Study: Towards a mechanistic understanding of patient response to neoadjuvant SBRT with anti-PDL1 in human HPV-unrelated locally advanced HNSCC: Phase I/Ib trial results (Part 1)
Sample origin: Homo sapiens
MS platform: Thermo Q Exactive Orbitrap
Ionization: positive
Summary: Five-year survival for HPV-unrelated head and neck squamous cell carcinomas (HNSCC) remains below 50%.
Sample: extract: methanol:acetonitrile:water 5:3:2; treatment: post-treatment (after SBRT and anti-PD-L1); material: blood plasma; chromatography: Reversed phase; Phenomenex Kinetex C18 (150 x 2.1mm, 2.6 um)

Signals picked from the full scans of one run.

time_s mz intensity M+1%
105 192.105 1.8e5 -
105 112.018 1.8e5 -
105 141.959 1.7e5 -
105 135.102 1.7e5 -
105 175.079 1.6e5 -
105 349.183 1.5e5 -
105 139.988 1.5e5 -
105 172.956 1.5e5 -
105 169.977 1.5e5 -
105 143.040 1.3e5 -
105 215.016 1.3e5 -
105 89.507 1.2e5 -
105 124.087 1.1e5 -
105 123.041 1.1e5 -
105 265.049 1.1e5 -
105 196.017 1.1e5 -
105 171.101 9.6e4 -
105 185.117 9.4e4 -
105 508.188 9.2e4 -
105 434.169 9.1e4 -
105 185.983 9.1e4 -
105 82.066 8.8e4 -
105 200.995 8.6e4 -
105 190.993 8.3e4 -
105 171.034 8.2e4 -
105 168.123 8.2e4 -
105 143.997 7.8e4 -
105 186.981 7.7e4 -
105 217.107 6.8e4 -
105 226.012 6.7e4 -
105 199.029 6.6e4 -
105 145.035 6.0e4 -
105 180.990 6.0e4 -
105 165.091 5.3e4 -
105 164.067 4.9e4 -
105 128.107 3.5e5 -
105 130.159 3.3e5 -
105 94.046 2.8e5 -
105 151.035 2.3e5 -
105 223.988 2.2e5 -
105 503.891 1.8e5 -
105 208.039 1.6e5 -
105 393.209 1.5e5 -
105 159.084 1.5e5 -
105 167.107 1.5e5 -
105 195.993 1.5e5 -
105 156.991 1.5e5 -
105 111.519 1.2e5 -
105 99.081 1.1e5 -
105 109.023 1.0e5 -
105 224.012 9.8e4 -
105 173.081 9.8e4 -
105 196.095 9.4e4 -
105 355.081 8.9e4 -
105 143.107 8.8e4 -
105 213.983 8.4e4 -
105 202.144 8.4e4 -
105 102.536 8.3e4 -
105 152.995 7.6e4 -
105 173.078 7.5e4 -
105 155.154 7.2e4 -
105 287.149 7.2e4 -
105 85.085 7.0e4 -
105 97.992 6.6e4 -
105 141.983 6.5e4 -
105 111.985 6.2e4 -
105 173.117 5.6e4 -
105 83.082 5.1e4 -
105 122.060 5.1e4 -
105 83.041 4.8e4 -
105 190.107 4.7e4 -
105 223.154 3.2e5 -
105 385.206 1.4e5 -
105 144.982 1.3e5 -
105 415.253 1.2e5 -
105 234.133 5.9e4 -
106 114.128 3.0e5 -
106 69.071 2.4e5 -
106 122.547 2.1e5 -
106 131.534 9.9e4 -
106 213.112 9.4e4 -
106 218.139 8.3e4 -
106 171.076 7.8e4 -
106 190.050 6.9e4 -
106 460.238 2.7e5 -
107 829.946 3.5e5 -
107 564.359 3.2e5 -
107 663.858 2.4e5 -
107 267.180 2.4e5 -
107 287.100 1.7e5 -
107 664.058 3.2e5 -
107 243.063 3.0e5 -
107 243.134 2.7e5 -
107 300.053 2.5e5 -
107 141.091 2.2e5 -
107 830.071 1.5e5 -
107 124.112 3.2e5 -
107 125.096 2.2e5 -
107 737.289 1.6e5 -
107 447.154 1.5e5 -
107 153.091 2.2e5 -
107 715.831 1.5e5 -
107 70.066 1.3e5 -
108 803.251 3.2e5 -
108 292.102 2.2e5 -
108 657.234 2.2e5 -
108 759.774 3.1e5 -
109 204.087 1.4e5 -
109 218.211 2.9e5 -
109 759.991 2.0e5 -
109 826.666 1.9e5 -
109 213.142 3.4e5 -
109 199.144 1.7e5 -
110 94.046 2.3e5 -
110 139.018 2.0e5 -
110 85.066 1.9e5 -
110 122.097 1.6e5 -
110 137.096 2.6e5 -
110 127.112 2.3e5 -
110 111.040 2.2e5 -
110 156.991 2.2e5 -
110 196.017 2.1e5 -
110 180.102 2.0e5 -
110 589.792 1.9e5 -
110 184.986 1.9e5 -
110 110.522 1.8e5 -
110 223.988 1.7e5 -
110 139.988 1.7e5 -
110 119.086 1.5e5 -
110 181.086 1.5e5 -
110 98.513 1.4e5 -
110 158.118 1.6e5 -
110 225.060 1.2e5 -
110 195.088 1.1e5 -
111 144.102 1.3e5 -
111 251.185 2.2e5 -
111 556.173 2.0e5 -
111 780.882 2.0e5 -
111 373.097 1.6e5 -
111 75.056 1.3e5 -
111 99.056 1.1e5 -
111 171.102 1.1e5 -
111 167.085 3.4e5 -
111 568.340 2.7e5 47
111 304.175 2.3e5 -
111 113.071 2.3e5 -
111 149.023 2.2e5 -
111 89.507 2.0e5 -
111 279.159 1.7e5 -
111 165.031 1.7e5 -
111 214.144 1.6e5 -
111 365.241 1.5e5 -
111 171.076 1.5e5 -
111 72.082 1.4e5 -
111 323.034 1.3e5 -
111 114.055 1.3e5 -
111 141.091 1.2e5 -
111 112.076 1.1e5 -
112 124.076 3.5e5 -
112 239.146 3.4e5 -
112 277.102 3.0e5 -
112 328.061 3.0e5 -
112 312.217 2.9e5 -
112 80.050 2.9e5 -
112 146.118 2.9e5 -
112 186.221 2.9e5 -
112 169.122 2.8e5 -
112 227.128 2.8e5 -
112 268.104 2.7e5 -
112 219.123 2.7e5 -
112 132.102 2.6e5 -
112 90.056 2.6e5 -
112 198.149 2.4e5 -
112 185.059 2.4e5 -
112 143.034 2.3e5 -
112 137.132 2.2e5 -
112 165.091 2.2e5 -
112 118.065 2.1e5 -
112 96.081 2.0e5 -
112 123.081 2.0e5 -
112 133.101 1.9e5 -
112 166.086 1.9e5 -
112 523.185 1.8e5 -
112 81.071 1.7e5 -
112 188.092 1.7e5 -
112 123.117 1.6e5 -
112 312.112 1.5e5 -
112 614.776 1.4e5 -
112 115.039 1.3e5 -
112 116.107 1.2e5 -
112 104.071 1.2e5 -
112 283.263 1.1e5 -
112 81.046 1.7e5 -
112 199.169 1.2e5 -
112 315.143 3.4e5 -
112 109.522 1.5e5 -
112 181.026 5.9e4 -
113 102.067 3.0e5 -
113 209.117 2.9e5 -
113 190.071 2.7e5 -
113 371.110 2.4e5 -
113 90.092 1.3e5 -
113 507.233 1.3e5 -
113 464.131 1.0e5 -
113 345.227 1.0e5 -
113 267.120 9.5e4 -
113 446.120 8.9e4 -
113 123.041 8.4e4 -
113 140.071 7.6e4 -
113 98.985 2.6e5 -
113 100.076 2.6e5 -
113 186.149 2.4e5 -
113 326.209 2.2e5 -
113 372.101 2.0e5 -
113 82.639 1.9e5 -
113 83.487 1.9e5 -
113 83.081 1.9e5 -
113 225.112 1.9e5 -
113 110.060 1.9e5 -
113 88.076 1.8e5 -
113 224.063 1.8e5 -
113 445.120 1.7e5 -
113 152.071 1.6e5 -
113 303.180 1.5e5 -
113 140.011 1.4e5 -
113 115.087 1.3e5 -
113 264.090 1.2e5 -
113 99.045 1.1e5 -
113 125.096 1.1e5 -
113 158.986 1.1e5 -
113 103.051 1.0e5 -
113 211.133 1.0e5 -
113 183.102 9.3e4 -
113 111.522 9.1e4 -
113 504.308 8.8e4 -
113 582.207 8.3e4 -
113 137.065 8.2e4 -
113 185.117 7.8e4 -
113 264.180 7.1e4 -
113 200.128 7.0e4 -
113 482.324 7.0e4 -
113 247.154 2.2e5 -
113 480.157 1.6e5 -
113 309.227 1.1e5 -
113 154.086 9.6e4 -
113 107.071 9.3e4 -
113 195.993 9.0e4 -
113 89.060 8.8e4 -
113 129.046 8.5e4 -
113 390.112 7.9e4 -
113 632.806 7.7e4 -
114 111.520 2.0e5 -
114 585.271 2.0e5 -
114 327.217 1.3e5 -
114 207.102 1.2e5 -
114 702.213 1.2e5 -
114 113.964 1.2e5 -
114 212.164 8.8e4 -
114 195.101 7.8e4 -
114 336.238 2.3e5 -
114 313.162 2.0e5 -
114 656.225 5.8e4 -
114 139.112 7.6e4 -
115 429.152 2.9e5 -
115 363.217 1.2e5 -
115 155.047 9.4e4 -
115 149.060 8.3e4 -
115 139.050 7.0e4 -
115 141.983 6.8e4 -
115 211.169 6.3e4 -
115 305.159 6.1e4 -
115 157.122 5.9e4 -
115 465.128 5.9e4 -
115 88.113 5.6e4 -
115 100.051 5.5e4 -
115 158.081 4.7e4 -
115 168.077 4.3e4 -
115 128.043 4.3e4 -
115 112.018 2.8e5 -
115 415.104 2.3e5 -
115 122.097 2.3e5 -
115 142.123 2.2e5 -
115 743.345 1.7e5 -
115 328.248 1.4e5 -
115 129.128 1.4e5 -
115 417.105 1.0e5 -
115 159.084 7.3e4 -
115 535.035 7.0e4 -
115 405.149 7.0e4 -
115 98.061 6.5e4 -
115 172.956 6.2e4 -
115 267.135 5.8e4 -
115 213.185 5.3e4 -
115 322.078 4.7e4 -
115 168.065 4.4e4 -
116 102.055 1.9e5 -
116 468.308 1.5e5 -
116 438.069 1.2e5 -
116 85.068 1.1e5 -
116 130.533 9.3e4 -
116 95.061 9.2e4 -
116 150.128 5.8e4 -
116 299.079 5.7e4 -
116 213.142 5.7e4 -
116 111.092 5.0e4 -
116 242.175 4.8e4 -
116 85.062 4.0e4 -
116 122.072 4.0e4 -
116 200.164 3.4e5 -
116 436.073 3.3e5 -
116 453.099 1.8e5 -
116 381.167 1.8e5 -
116 811.668 1.7e5 -
116 689.559 1.6e5 55
116 223.133 1.5e5 -
116 124.087 1.3e5 -
116 181.122 8.5e4 -
116 125.000 8.2e4 -
116 226.216 7.8e4 -
116 195.138 6.2e4 -
116 390.112 5.6e4 -
116 240.180 5.4e4 -
116 151.061 4.5e4 -
116 706.586 4.5e4 -
116 226.180 3.1e5 -
116 496.340 1.4e5 -
116 594.376 1.3e5 -
116 558.291 1.2e5 -
116 426.225 1.2e5 -
116 759.636 1.2e5 -
116 220.583 1.2e5 -
116 480.308 1.1e5 -
116 235.133 1.0e5 -
116 199.133 1.0e5 -
116 455.096 9.8e4 -
116 90.508 9.2e4 -
116 732.606 9.1e4 -
116 171.138 8.8e4 -
116 213.983 8.7e4 -
116 347.206 8.7e4 -
116 186.981 8.5e4 -
116 566.322 8.5e4 -
116 580.360 8.4e4 -
116 730.537 8.3e4 -
116 466.316 8.3e4 -
116 183.138 8.1e4 -
116 610.184 7.6e4 -
116 340.248 7.5e4 -
116 347.222 7.3e4 -
116 636.422 6.7e4 -
116 608.392 6.0e4 -
116 81.071 5.9e4 -
116 758.624 5.8e4 -
116 787.663 5.8e4 -
116 130.123 5.7e4 -
116 132.035 5.7e4 -
116 182.081 5.5e4 -
116 407.756 5.3e4 -
116 118.050 5.2e4 -
116 153.993 5.1e4 -
116 623.411 5.1e4 -
116 824.563 5.0e4 -
117 541.225 6.6e4 -
117 132.531 1.9e5 -
117 145.170 6.2e4 -
117 117.139 4.5e4 -
117 134.118 4.1e4 -
117 247.144 1.3e5 -
117 226.012 9.4e4 -
117 116.053 4.8e4 -
117 153.127 4.4e4 -
117 783.632 3.7e4 -
118 536.270 3.4e5 27
118 457.183 3.1e5 24
118 239.118 2.6e5 28
118 806.570 2.3e5 -
118 129.091 2.1e5 -
118 785.652 2.0e5 45
118 813.683 2.0e5 46
118 83.486 1.9e5 -
118 82.639 1.8e5 -
118 275.149 1.5e5 -
118 622.408 1.4e5 -
118 790.558 1.3e5 48
118 522.356 1.1e5 -
118 208.097 1.0e5 -
118 181.014 9.7e4 -
118 110.522 9.3e4 -
118 264.268 9.2e4 -
118 788.545 9.0e4 -
118 133.101 8.5e4 -
118 810.595 8.4e4 -
118 255.206 8.3e4 -
118 750.591 7.9e4 -
118 706.537 7.7e4 -
118 177.091 6.9e4 -
118 359.254 6.6e4 -
118 343.787 6.4e4 -
118 816.574 5.8e4 -
118 754.536 5.7e4 -
